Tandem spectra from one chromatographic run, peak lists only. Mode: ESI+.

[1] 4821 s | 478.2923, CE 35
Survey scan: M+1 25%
263.284 ... 3
337.369 ... 100
460.295 ... 61

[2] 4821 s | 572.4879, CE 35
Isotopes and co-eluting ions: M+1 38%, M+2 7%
299.220 ... 9
327.300 ... 39
355.277 ... 10
383.447 ... 24
399.464 ... 2
408.391 ... 3
411.404 ... 22
423.318 ... 3
439.494 ... 100
441.139 ... 3
525.140 ... 4
526.765 ... 3
528.665 ... 2

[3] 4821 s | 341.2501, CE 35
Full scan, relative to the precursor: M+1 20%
247.245 ... 5
305.354 ... 4
323.273 ... 100

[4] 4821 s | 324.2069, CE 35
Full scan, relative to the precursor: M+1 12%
212.065 ... 4
268.164 ... 100
306.368 ... 2

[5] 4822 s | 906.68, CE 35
351.263 ... 6
429.867 ... 20
564.675 ... 52
582.432 ... 100
706.109 ... 39
789.543 ... 16
845.501 ... 65

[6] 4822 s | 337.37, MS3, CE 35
119.055 ... 26
120.834 ... 16
123.072 ... 15
128.825 ... 41
135.281 ... 31
147.143 ... 39
149.111 ... 33
153.084 ... 18
161.154 ... 32
162.913 ... 10
175.175 ... 24
187.303 ... 17
189.033 ... 13
193.289 ... 15
203.196 ... 21
219.326 ... 15
245.345 ... 32
263.267 ... 100

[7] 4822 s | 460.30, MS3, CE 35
154.869 ... 8
207.232 ... 8
245.397 ... 29
263.318 ... 100
289.487 ... 15
293.276 ... 7
295.649 ... 22
306.397 ... 33
321.064 ... 8
335.260 ... 4
337.420 ... 21
366.408 ... 14
417.093 ... 68
442.267 ... 10

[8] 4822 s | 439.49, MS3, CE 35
119.763 ... 12
137.149 ... 23
154.993 ... 100
183.386 ... 11
211.147 ... 69
221.101 ... 28
229.487 ... 12
277.266 ... 17

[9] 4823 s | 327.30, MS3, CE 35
94.853 ... 6
98.866 ... 13
126.837 ... 16
136.703 ... 25
154.987 ... 100

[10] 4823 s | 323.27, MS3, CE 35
106.862 ... 19
108.960 ... 30
120.996 ... 15
130.799 ... 8
143.108 ... 11
149.148 ... 13
183.107 ... 34
197.114 ... 28
201.421 ... 13
205.077 ... 11
225.320 ... 9
245.151 ... 34
247.186 ... 43
253.030 ... 9
267.226 ... 8
295.507 ... 21
305.185 ... 100
306.307 ... 11

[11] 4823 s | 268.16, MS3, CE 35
212.108 ... 100
252.201 ... 8

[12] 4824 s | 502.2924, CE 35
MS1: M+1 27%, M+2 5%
269.176 ... 4
287.234 ... 6
361.397 ... 51
441.296 ... 8
459.257 ... 2
484.225 ... 100

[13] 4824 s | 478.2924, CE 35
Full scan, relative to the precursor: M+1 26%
263.273 ... 2
337.326 ... 88
417.160 ... 3
460.252 ... 100

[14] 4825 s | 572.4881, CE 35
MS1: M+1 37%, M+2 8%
299.269 ... 14
322.151 ... 3
327.355 ... 64
355.340 ... 23
383.327 ... 18
411.429 ... 26
439.529 ... 100
534.573 ... 3
554.352 ... 3

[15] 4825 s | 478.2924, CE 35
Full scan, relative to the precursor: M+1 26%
337.342 ... 18
338.385 ... 78
418.123 ... 2
460.182 ... 5
461.265 ... 100

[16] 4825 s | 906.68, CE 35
265.039 ... 10
475.146 ... 13
564.601 ... 33
582.578 ... 100
735.505 ... 20
739.265 ... 37
744.600 ... 9
756.776 ... 12
792.348 ... 28
883.602 ... 42

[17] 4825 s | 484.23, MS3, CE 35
155.166 ... 4
179.918 ... 3
185.220 ... 4
199.243 ... 7
203.015 ... 4
205.474 ... 4
213.221 ... 2
217.250 ... 3
217.978 ... 4
269.178 ... 22
287.221 ... 40
317.414 ... 2
330.488 ... 18
371.312 ... 3
441.367 ... 100

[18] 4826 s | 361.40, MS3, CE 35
130.949 ... 11
133.148 ... 9
142.987 ... 8
156.975 ... 6
161.241 ... 9
168.829 ... 9
171.068 ... 7
184.824 ... 12
189.110 ... 6
197.002 ... 9
199.172 ... 7
201.053 ... 12
203.167 ... 58
229.002 ... 15
259.408 ... 16
269.350 ... 100
271.380 ... 8
287.227 ... 13

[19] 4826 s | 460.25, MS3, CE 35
150.930 ... 9
154.938 ... 11
188.960 ... 5
207.066 ... 6
245.271 ... 18
259.168 ... 6
263.184 ... 100
270.853 ... 4
277.297 ... 8
288.336 ... 2
306.390 ... 20
321.210 ... 3
333.196 ... 3
337.650 ... 5
358.236 ... 6
386.974 ... 6
417.150 ... 44
443.284 ... 8

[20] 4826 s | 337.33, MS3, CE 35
108.965 ... 73
121.114 ... 35
129.391 ... 21
133.179 ... 24
135.161 ... 18
136.971 ... 71
147.174 ... 44
151.046 ... 18
155.103 ... 30
161.126 ... 17
175.253 ... 26
179.327 ... 27
189.255 ... 33
203.256 ... 16
213.067 ... 30
245.352 ... 100
263.249 ... 91
319.516 ... 39

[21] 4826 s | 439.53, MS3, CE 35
155.076 ... 100
210.842 ... 22
239.275 ... 24
403.432 ... 8
424.167 ... 36

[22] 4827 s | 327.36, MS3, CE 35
155.000 ... 100

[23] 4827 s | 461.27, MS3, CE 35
155.012 ... 44
245.426 ... 19
246.417 ... 11
253.154 ... 16
259.179 ... 13
260.363 ... 16
263.150 ... 62
264.208 ... 100
278.459 ... 11
290.121 ... 12
306.334 ... 53
307.033 ... 13
319.488 ... 17
324.499 ... 11
326.007 ... 13
417.162 ... 64
418.300 ... 41
443.637 ... 23

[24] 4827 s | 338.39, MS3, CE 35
110.193 ... 25
121.082 ... 26
133.244 ... 66
136.047 ... 99
149.090 ... 21
163.109 ... 100
163.887 ... 38
165.266 ... 36
174.237 ... 36
176.289 ... 70
177.275 ... 47
190.207 ... 84
200.125 ... 64
209.892 ... 47
246.088 ... 39
263.245 ... 25
264.475 ... 55
272.550 ... 38

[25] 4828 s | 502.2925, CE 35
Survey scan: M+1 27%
269.251 ... 5
287.357 ... 5
330.247 ... 4
361.397 ... 52
440.489 ... 3
441.370 ... 12
484.299 ... 100

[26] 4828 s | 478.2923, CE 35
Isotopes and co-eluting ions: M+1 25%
263.259 ... 2
264.230 ... 2
337.324 ... 54
338.401 ... 55
417.024 ... 5
418.150 ... 4
460.244 ... 80
461.280 ... 100

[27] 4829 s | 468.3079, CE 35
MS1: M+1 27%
184.001 ... 18
450.486 ... 100

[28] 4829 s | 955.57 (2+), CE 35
759.134 ... 7
819.330 ... 11
890.081 ... 9
1556.045 ... 10
1637.053 ... 28
1856.384 ... 13
1871.214 ... 37
1884.063 ... 48
1885.868 ... 16
1887.535 ... 7
1889.151 ... 100
1891.693 ... 54
1894.899 ... 9
1896.076 ... 30
1904.799 ... 8
1906.267 ... 8
1908.618 ... 64
1911.020 ... 28

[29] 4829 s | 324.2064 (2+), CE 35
211.974 ... 3
268.121 ... 100

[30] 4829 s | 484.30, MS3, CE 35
155.115 ... 5
157.055 ... 3
203.056 ... 8
205.072 ... 7
213.310 ... 5
259.523 ... 4
269.391 ... 28
287.480 ... 87
291.276 ... 5
313.221 ... 9
317.103 ... 4
329.696 ... 3
330.430 ... 32
339.653 ... 5
364.132 ... 7
385.015 ... 8
414.050 ... 14
441.311 ... 100

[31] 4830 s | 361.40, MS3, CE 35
117.026 ... 25
119.027 ... 29
130.930 ... 23
143.098 ... 29
147.147 ... 31
156.987 ... 30
161.010 ... 22
171.058 ... 72
175.125 ... 54
185.401 ... 21
189.010 ... 57
199.307 ... 60
201.196 ... 21
203.199 ... 68
231.375 ... 26
241.022 ... 45
269.298 ... 100
287.563 ... 36

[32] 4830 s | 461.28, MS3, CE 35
152.185 ... 6
155.244 ... 14
189.165 ... 7
233.444 ... 6
245.544 ... 6
246.505 ... 11
263.208 ... 71
264.325 ... 100
289.317 ... 6
290.249 ... 9
307.454 ... 10
325.166 ... 12
348.033 ... 36
349.907 ... 25
417.296 ... 7
418.410 ... 66
444.470 ... 25

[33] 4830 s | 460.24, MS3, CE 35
133.100 ... 15
149.324 ... 9
154.783 ... 7
165.131 ... 6
173.044 ... 11
203.327 ... 9
245.083 ... 32
259.470 ... 16
263.243 ... 100
277.425 ... 4
306.535 ... 11
337.329 ... 23
362.182 ... 24
417.156 ... 44
442.582 ... 9

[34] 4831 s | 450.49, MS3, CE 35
163.217 ... 3
255.234 ... 5
391.348 ... 100
432.396 ... 2

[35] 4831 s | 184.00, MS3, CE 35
85.957 ... 100
124.866 ... 65
166.171 ... 15

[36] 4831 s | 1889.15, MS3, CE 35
1785.192 ... 31
1803.568 ... 100
1823.065 ... 85
1837.255 ... 53
1837.956 ... 26
1842.608 ... 38
1846.053 ... 26
1846.885 ... 28
1847.559 ... 40
1855.154 ... 43
1857.789 ... 29
1867.974 ... 40
1873.535 ... 69
1875.423 ... 37
1876.210 ... 47
1876.828 ... 35
1879.575 ... 40
1880.190 ... 23

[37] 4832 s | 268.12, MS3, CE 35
212.091 ... 100
252.234 ... 3

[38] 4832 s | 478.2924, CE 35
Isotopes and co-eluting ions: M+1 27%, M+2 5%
337.296 ... 28
338.396 ... 50
418.135 ... 3
460.247 ... 24
461.288 ... 100

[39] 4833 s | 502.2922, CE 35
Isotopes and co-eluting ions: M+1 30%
269.283 ... 3
287.284 ... 4
361.374 ... 52
441.448 ... 8
459.365 ... 3
484.259 ... 100

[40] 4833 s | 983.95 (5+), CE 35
1779.631 ... 6
1901.551 ... 9
1908.494 ... 8
1921.837 ... 21
1923.887 ... 8
1947.406 ... 9
1954.742 ... 5
1958.046 ... 24
1976.776 ... 68
1978.061 ... 6
1989.197 ... 68
1990.784 ... 12
1992.121 ... 100
1994.612 ... 6
1995.887 ... 11
1997.011 ... 6
1998.289 ... 9
1999.441 ... 8

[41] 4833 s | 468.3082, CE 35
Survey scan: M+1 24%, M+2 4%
184.069 ... 17
450.375 ... 100

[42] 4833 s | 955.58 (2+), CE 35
460.546 ... 21
478.212 ... 92
622.681 ... 47
665.302 ... 21
674.056 ... 26
683.165 ... 32
819.126 ... 100
819.852 ... 23
936.996 ... 27
937.698 ... 46
1140.598 ... 32
1243.547 ... 24
1396.620 ... 22
1479.979 ... 30
1636.821 ... 49
1637.808 ... 38
1668.032 ... 24
1901.959 ... 42

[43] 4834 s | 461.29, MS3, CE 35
142.141 ... 6
154.986 ... 11
196.075 ... 6
245.387 ... 11
246.299 ... 39
250.167 ... 7
263.264 ... 43
264.326 ... 100
278.165 ... 13
290.467 ... 6
307.404 ... 19
321.487 ... 6
322.385 ... 6
338.368 ... 29
363.459 ... 6
417.010 ... 14
418.335 ... 58
443.444 ... 22

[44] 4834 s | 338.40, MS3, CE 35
105.286 ... 16
109.029 ... 21
110.864 ... 21
121.216 ... 29
122.062 ... 22
130.904 ... 18
148.315 ... 15
162.070 ... 30
175.225 ... 30
190.246 ... 16
192.326 ... 21
200.019 ... 21
216.197 ... 19
217.991 ... 27
232.312 ... 19
246.228 ... 29
264.201 ... 74
320.268 ... 100

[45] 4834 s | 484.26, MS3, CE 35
157.039 ... 3
185.129 ... 3
201.221 ... 4
203.298 ... 5
269.409 ... 36
271.330 ... 3
283.509 ... 5
287.156 ... 33
301.240 ... 4
303.293 ... 6
330.209 ... 16
357.468 ... 6
360.101 ... 7
386.426 ... 3
399.282 ... 4
439.141 ... 14
441.272 ... 100
466.371 ... 12

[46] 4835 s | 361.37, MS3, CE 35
121.146 ... 7
123.027 ... 11
131.035 ... 18
156.853 ... 8
167.388 ... 15
181.168 ... 22
184.989 ... 11
187.216 ... 15
195.066 ... 15
198.947 ... 29
202.993 ... 23
207.764 ... 6
209.160 ... 18
213.110 ... 38
235.351 ... 17
241.330 ... 14
269.440 ... 100
287.306 ... 6

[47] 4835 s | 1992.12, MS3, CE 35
1878.363 ... 26
1906.570 ... 28
1934.514 ... 27
1942.005 ... 25
1944.810 ... 39
1958.575 ... 70
1963.456 ... 53
1964.478 ... 54
1970.992 ... 47
1973.246 ... 25
1974.172 ... 100
1975.163 ... 37
1975.790 ... 66
1977.496 ... 32
1978.939 ... 59
1980.990 ... 30
1988.387 ... 33
1989.462 ... 72

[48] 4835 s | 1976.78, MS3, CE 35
1862.297 ... 76
1906.998 ... 96
1919.247 ... 60
1921.385 ... 52
1928.726 ... 40
1933.172 ... 55
1940.294 ... 32
1944.710 ... 43
1948.490 ... 66
1949.823 ... 84
1955.059 ... 83
1957.116 ... 44
1965.470 ... 75
1968.265 ... 55
1969.420 ... 100
1972.237 ... 40
1972.956 ... 74
1974.212 ... 52

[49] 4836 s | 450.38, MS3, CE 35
181.234 ... 11
211.128 ... 4
241.444 ... 4
277.231 ... 6
323.996 ... 4
348.390 ... 9
391.388 ... 100
416.502 ... 5

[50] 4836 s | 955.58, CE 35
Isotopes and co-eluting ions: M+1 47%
412.295 ... 12
459.994 ... 9
478.351 ... 82
604.412 ... 10
607.871 ... 9
622.875 ... 22
626.413 ... 14
657.034 ... 23
674.079 ... 31
683.248 ... 50
683.983 ... 7
801.068 ... 9
810.684 ... 16
819.095 ... 100
820.289 ... 16
883.482 ... 7
908.170 ... 17
937.451 ... 28

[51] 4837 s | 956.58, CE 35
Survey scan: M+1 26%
303.333 ... 30
334.269 ... 19
460.404 ... 20
479.299 ... 89
487.053 ... 10
606.713 ... 24
632.467 ... 12
666.596 ... 19
683.583 ... 27
755.894 ... 45
801.090 ... 15
819.961 ... 100
821.112 ... 9
824.777 ... 37
888.105 ... 26
892.039 ... 15
937.979 ... 11
938.924 ... 32

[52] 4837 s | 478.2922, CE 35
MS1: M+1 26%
337.263 ... 15
338.351 ... 31
339.412 ... 47
418.173 ... 3
419.130 ... 4
461.217 ... 57
462.277 ... 100
463.226 ... 2

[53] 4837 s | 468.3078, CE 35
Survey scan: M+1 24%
184.123 ... 14
327.387 ... 3
450.409 ... 100

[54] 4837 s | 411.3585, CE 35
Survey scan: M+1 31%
146.908 ... 2
283.749 ... 3
348.203 ... 100
365.289 ... 9
393.416 ... 10

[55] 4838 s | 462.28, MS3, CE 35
154.885 ... 24
165.207 ... 14
174.095 ... 8
181.148 ... 33
246.404 ... 47
247.369 ... 40
264.375 ... 100
265.288 ... 38
289.784 ... 54
306.413 ... 63
307.355 ... 16
308.435 ... 24
326.623 ... 18
349.432 ... 60
375.993 ... 22
419.178 ... 92
444.210 ... 29
445.128 ... 13

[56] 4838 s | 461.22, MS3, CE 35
154.851 ... 11
169.243 ... 19
245.192 ... 36
246.124 ... 65
263.619 ... 40
264.369 ... 82
289.302 ... 14
307.489 ... 35
321.111 ... 24
335.234 ... 7
337.366 ... 14
363.229 ... 24
389.622 ... 23
417.140 ... 52
418.050 ... 100
442.336 ... 9
443.445 ... 12

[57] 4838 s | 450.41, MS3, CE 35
162.921 ... 4
210.802 ... 4
255.221 ... 4
391.296 ... 100

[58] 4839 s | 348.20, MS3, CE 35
189.880 ... 100
208.302 ... 37
222.853 ... 41
250.690 ... 58
264.833 ... 65
320.720 ... 87

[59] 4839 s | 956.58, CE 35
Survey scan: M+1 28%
460.283 ... 19
478.276 ... 100
479.328 ... 16
515.282 ... 39
605.517 ... 16
612.208 ... 13
614.271 ... 19
622.508 ... 54
683.529 ... 39
758.989 ... 22
791.448 ... 17
810.992 ... 39
819.556 ... 39
820.362 ... 51
846.625 ... 16
907.767 ... 16
913.035 ... 14
938.142 ... 50

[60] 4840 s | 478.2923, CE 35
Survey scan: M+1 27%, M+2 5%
264.205 ... 3
338.413 ... 38
419.260 ... 2
460.436 ... 7
461.261 ... 52
462.294 ... 100

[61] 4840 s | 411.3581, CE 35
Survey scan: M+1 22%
233.792 ... 2
347.674 ... 4
348.382 ... 100
365.245 ... 10
393.133 ... 13

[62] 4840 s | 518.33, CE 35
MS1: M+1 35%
183.849 ... 13
258.207 ... 10
309.175 ... 8
387.103 ... 3
415.160 ... 8
425.102 ... 9
475.306 ... 13
500.420 ... 100

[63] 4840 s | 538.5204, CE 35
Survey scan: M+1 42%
403.194 ... 2
473.008 ... 6
478.338 ... 4
489.091 ... 3
502.528 ... 2
520.501 ... 100

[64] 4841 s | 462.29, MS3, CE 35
151.203 ... 43
217.048 ... 65
247.286 ... 28
252.967 ... 57
255.722 ... 96
263.361 ... 60
265.374 ... 75
269.304 ... 26
306.422 ... 24
307.975 ... 38
320.144 ... 25
403.396 ... 23
418.707 ... 100
444.320 ... 65

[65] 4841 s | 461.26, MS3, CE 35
353.700 ... 52
418.029 ... 100

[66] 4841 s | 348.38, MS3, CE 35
121.061 ... 72
194.172 ... 100
267.345 ... 78

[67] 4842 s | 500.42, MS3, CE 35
158.775 ... 10
228.348 ... 7
305.300 ... 12
441.327 ... 100
454.453 ... 7

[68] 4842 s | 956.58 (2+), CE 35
478.281 ... 54
479.388 ... 15
668.529 ... 12
683.617 ... 32
811.373 ... 14
819.600 ... 100
820.717 ... 38
937.963 ... 34
938.748 ... 14
1365.849 ... 10
1481.075 ... 15
1637.445 ... 12
1638.603 ... 24
1639.231 ... 15
1842.286 ... 39
1855.778 ... 13
1875.721 ... 14
1883.963 ... 15

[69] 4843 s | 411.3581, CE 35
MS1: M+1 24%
348.334 ... 100
365.087 ... 12
393.438 ... 15

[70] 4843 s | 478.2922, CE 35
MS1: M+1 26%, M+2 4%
265.317 ... 3
337.325 ... 11
338.335 ... 9
339.414 ... 41
419.214 ... 4
460.350 ... 5
461.515 ... 27
462.323 ... 100
463.277 ... 3

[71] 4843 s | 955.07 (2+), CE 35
683.112 ... 24
819.113 ... 100
937.164 ... 31
1140.681 ... 23
1243.489 ... 19
1364.653 ... 43
1381.407 ... 20
1479.869 ... 31
1580.786 ... 23
1636.872 ... 35
1860.823 ... 18
1874.377 ... 51
1882.763 ... 23
1889.280 ... 37
1890.347 ... 31
1898.968 ... 63
1902.476 ... 20
1907.234 ... 69

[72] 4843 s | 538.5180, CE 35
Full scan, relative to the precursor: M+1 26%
299.241 ... 6
370.982 ... 3
408.362 ... 4
410.454 ... 3
424.494 ... 3
493.702 ... 13
497.126 ... 7
520.487 ... 100

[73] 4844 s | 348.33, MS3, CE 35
149.250 ... 83
212.012 ... 98
264.413 ... 100

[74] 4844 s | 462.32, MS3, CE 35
130.065 ... 10
139.064 ... 15
141.686 ... 14
151.953 ... 9
161.195 ... 8
179.834 ... 12
181.290 ... 31
247.232 ... 39
263.136 ... 15
264.387 ... 15
265.276 ... 100
281.320 ... 24
295.169 ... 10
306.435 ... 8
308.478 ... 35
374.362 ... 10
417.826 ... 16
419.179 ... 33

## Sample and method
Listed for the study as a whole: food metagenome, blank sample
Acquired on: LTQ-FT (Thermo Fisher Scientific)
Sample: food: Cheese (Parmesan); organism: food metagenome
Study: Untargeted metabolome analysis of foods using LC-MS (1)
